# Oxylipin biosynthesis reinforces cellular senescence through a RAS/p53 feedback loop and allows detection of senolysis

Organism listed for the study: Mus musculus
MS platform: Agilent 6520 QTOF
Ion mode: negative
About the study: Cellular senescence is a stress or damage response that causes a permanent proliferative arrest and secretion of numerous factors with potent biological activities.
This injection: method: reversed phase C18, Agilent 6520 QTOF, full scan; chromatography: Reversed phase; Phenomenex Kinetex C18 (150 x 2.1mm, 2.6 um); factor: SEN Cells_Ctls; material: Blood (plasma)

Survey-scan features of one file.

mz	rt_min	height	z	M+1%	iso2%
174.968	22.87	1.1e3	-	-	-
181.084	22.87	9.2e2	-	-	-
512.474	22.89	2.1e3	-	-	-
701.521	22.89	1.7e3	-	-	-
777.559	22.89	1.6e3	-	-	-
249.963	22.89	1.6e3	-	-	-
737.506	22.89	1.5e3	-	-	-
724.522	22.89	1.3e3	-	-	-
842.580	22.89	1.2e3	-	-	-
1036.993	22.89	1.1e3	-	-	-
965.596	22.89	1.1e3	-	-	-
839.557	22.89	9.7e2	-	-	-
483.300	22.89	9.4e2	-	-	-
891.560	22.89	9.1e2	-	-	-
971.589	22.89	8.5e2	-	-	-
127.072	22.91	2.3e3	-	-	-
258.240	22.91	1.7e3	-	-	-
111.079	22.92	1.5e3	-	-	-
321.176	22.94	1.5e3	-	-	-
865.518	22.94	1.3e3	-	-	-
717.513	22.94	1.3e3	-	-	-
651.458	22.94	1.2e3	-	-	-
473.305	22.96	1.9e3	-	-	-
821.552	22.96	1.5e3	-	-	-
517.334	22.96	1.5e3	-	-	-
227.171	22.96	1.1e3	-	-	-
489.324	22.97	1.8e3	-	-	-
143.069	22.97	1.8e3	-	-	-
409.325	22.97	1.2e3	-	-	-
181.155	22.97	1.1e3	-	-	-
709.943	22.97	9.0e2	-	-	-
163.112	22.97	7.9e2	-	-	-
723.506	22.99	2.3e3	-	-	-
390.306	22.99	1.2e3	-	-	-
866.560	22.99	9.7e2	-	-	-
843.549	22.99	9.4e2	-	-	-
915.572	22.99	9.2e2	-	-	-
153.092	23.01	2.2e3	-	-	-
423.330	23.01	1.1e3	-	-	-
514.892	23.01	8.9e2	-	-	-
768.547	23.02	1.3e3	-	-	-
395.321	23.02	1.0e3	-	-	-
93.033	23.02	8.7e2	-	-	-
641.561	23.04	1.4e3	-	-	-
560.473	23.04	1.3e3	-	-	-
755.482	23.04	1.2e3	-	-	-
383.230	23.04	1.2e3	-	-	-
553.376	23.04	1.1e3	-	-	-
855.537	23.04	1.1e3	-	-	-
325.233	23.06	1.6e3	-	-	-
519.340	23.06	1.5e3	-	-	-
323.234	23.06	1.4e3	-	-	-
167.070	23.06	1.3e3	-	-	-
171.100	23.06	1.3e3	-	-	-
769.535	23.06	9.6e2	-	-	-
816.546	23.06	8.3e2	-	-	-
475.324	23.09	1.1e3	-	-	-
746.624	23.09	1.1e3	-	-	-
817.485	23.09	9.9e2	-	-	-
811.500	23.09	9.9e2	-	-	-
284.931	23.11	1.5e3	-	-	-
197.152	23.11	9.1e2	-	-	-
123.044	23.11	8.9e2	-	-	-
151.075	23.13	1.1e3	-	-	-
205.159	23.13	7.7e2	-	-	-
425.313	23.14	1.2e3	-	-	-
169.085	23.18	2.0e3	-	-	-
641.570	23.19	2.2e3	-	-	-
525.383	23.19	1.3e3	-	-	-
701.518	23.19	1.3e3	-	-	-
1036.999	23.19	1.2e3	-	-	-
537.502	23.21	1.0e3	-	-	-
305.245	23.21	1.0e3	-	-	-
507.383	23.21	8.5e2	-	-	-
123.080	23.23	1.6e3	-	-	-
171.097	23.23	1.4e3	-	-	-
409.323	23.23	1.2e3	-	-	-
165.089	23.23	1.0e3	-	-	-
431.336	23.23	7.8e2	-	-	-
249.964	23.24	1.8e3	-	-	-
751.532	23.24	1.5e3	-	-	-
1055.936	23.24	1.0e3	-	-	-
651.488	23.24	8.9e2	-	-	-
139.038	23.26	7.7e2	-	-	-
157.086	23.28	1.6e3	-	-	-
143.067	23.28	1.2e3	-	-	-
364.255	23.29	1.7e3	-	-	-
200.120	23.29	1.3e3	-	-	-
293.174	23.29	1.1e3	-	-	-
514.894	23.29	9.0e2	-	-	-
868.581	23.29	9.0e2	-	-	-
830.539	23.29	8.3e2	-	-	-
284.934	23.31	1.4e3	-	-	-
227.179	23.31	1.2e3	-	-	-
319.261	23.31	1.1e3	-	-	-
159.068	23.31	1.1e3	-	-	-
559.461	23.31	7.9e2	-	-	-
323.237	23.33	1.9e3	-	-	-
327.237	23.33	1.3e3	-	-	-
752.550	23.33	8.5e2	-	-	-
163.111	23.33	7.6e2	-	-	-
641.559	23.34	2.2e3	-	-	-
842.570	23.34	1.5e3	-	-	-
746.503	23.34	1.1e3	-	-	-
843.545	23.34	1.0e3	-	-	-
797.498	23.34	1.0e3	-	-	-
865.528	23.34	9.8e2	-	-	-
868.602	23.36	1.0e3	-	-	-
157.051	23.38	1.4e3	-	-	-
157.083	23.38	1.3e3	-	-	-
143.070	23.38	1.1e3	-	-	-
195.170	23.38	1.0e3	-	-	-
225.148	23.38	9.2e2	-	-	-
692.513	23.38	8.7e2	-	-	-
167.139	23.38	8.6e2	-	-	-
337.233	23.40	1.4e3	-	-	-
297.240	23.40	1.3e3	-	-	-
915.556	23.40	1.1e3	-	-	-
747.521	23.40	9.8e2	-	-	-
585.365	23.40	9.7e2	-	-	-
585.486	23.41	1.5e3	1	48	-
137.095	23.41	1.3e3	-	-	-
479.382	23.41	8.7e2	-	-	-
323.238	23.43	1.5e3	-	-	-
473.298	23.45	2.1e3	-	-	-
241.145	23.45	1.7e3	-	-	-
866.581	23.45	1.2e3	-	-	-
913.548	23.45	8.2e2	-	-	-
765.552	23.46	1.7e3	-	-	-
257.168	23.46	1.4e3	-	-	-
769.542	23.46	9.8e2	-	-	-
659.511	23.48	1.3e3	-	-	-
746.521	23.48	1.1e3	-	-	-
768.867	23.48	9.8e2	-	-	-
395.343	23.50	2.1e3	1	43	-
473.306	23.50	2.1e3	-	-	-
655.426	23.50	1.1e3	-	-	-
923.594	23.50	1.1e3	-	-	-
231.124	23.50	9.9e2	-	-	-
491.328	23.50	7.6e2	-	-	-
305.247	23.51	1.0e3	-	-	-
143.104	23.51	1.0e3	-	-	-
221.153	23.53	1.5e3	-	-	-
788.539	23.53	1.1e3	-	-	-
425.327	23.53	1.0e3	-	-	-
165.125	23.53	1.0e3	-	-	-
293.176	23.55	1.7e3	-	-	-
229.174	23.55	1.7e3	-	-	-
939.127	23.55	1.6e3	-	-	-
695.315	23.55	1.2e3	-	-	-
820.571	23.55	1.2e3	-	-	-
319.264	23.55	1.1e3	-	-	-
443.276	23.55	1.0e3	-	-	-
859.543	23.55	9.1e2	-	-	-
655.456	23.55	9.1e2	-	-	-
755.551	23.55	8.6e2	-	-	-
804.521	23.55	7.8e2	-	-	-
869.584	23.56	1.2e3	-	-	-
159.068	23.56	1.0e3	-	-	-
135.080	23.56	8.6e2	-	-	-
84.012	23.58	1.4e3	-	-	-
181.120	23.58	1.4e3	-	-	-
93.034	23.58	8.1e2	-	-	-
751.525	23.60	1.8e3	-	-	-
415.222	23.60	1.1e3	-	-	-
709.942	23.60	9.7e2	-	-	-
355.233	23.60	9.2e2	-	-	-
915.574	23.60	8.7e2	-	-	-
830.555	23.60	8.5e2	-	-	-
595.459	23.60	8.4e2	-	-	-
157.086	23.61	2.0e3	-	-	-
221.157	23.61	1.6e3	-	-	-
1112.985	23.61	1.0e3	-	-	-
225.114	23.61	1.0e3	-	-	-
868.589	23.61	8.2e2	-	-	-
241.213	23.61	8.0e2	-	-	-
155.106	23.63	2.2e3	-	-	-
1055.950	23.63	1.7e3	-	-	-
307.258	23.63	1.4e3	-	-	-
151.075	23.63	1.1e3	-	-	-
101.022	23.63	9.9e2	-	-	-
81.036	23.63	9.8e2	-	-	-
523.409	23.63	9.6e2	-	-	-
109.030	23.63	8.8e2	-	-	-
746.511	23.65	1.4e3	-	-	-
273.139	23.65	1.0e3	-	-	-
855.548	23.65	9.8e2	-	-	-
835.536	23.65	8.3e2	-	-	-
805.575	23.65	7.9e2	-	-	-
80.966	23.68	1.8e3	-	-	-
96.960	23.68	1.8e3	-	-	-
174.968	23.68	1.3e3	-	-	-
437.323	23.68	8.3e2	-	-	-
473.296	23.70	2.0e3	-	-	-
609.458	23.70	1.6e3	1	27	-
873.546	23.70	1.1e3	-	-	-
671.392	23.70	1.0e3	-	-	-
887.553	23.70	9.8e2	-	-	-
390.308	23.70	9.1e2	-	-	-
814.539	23.70	8.8e2	-	-	-
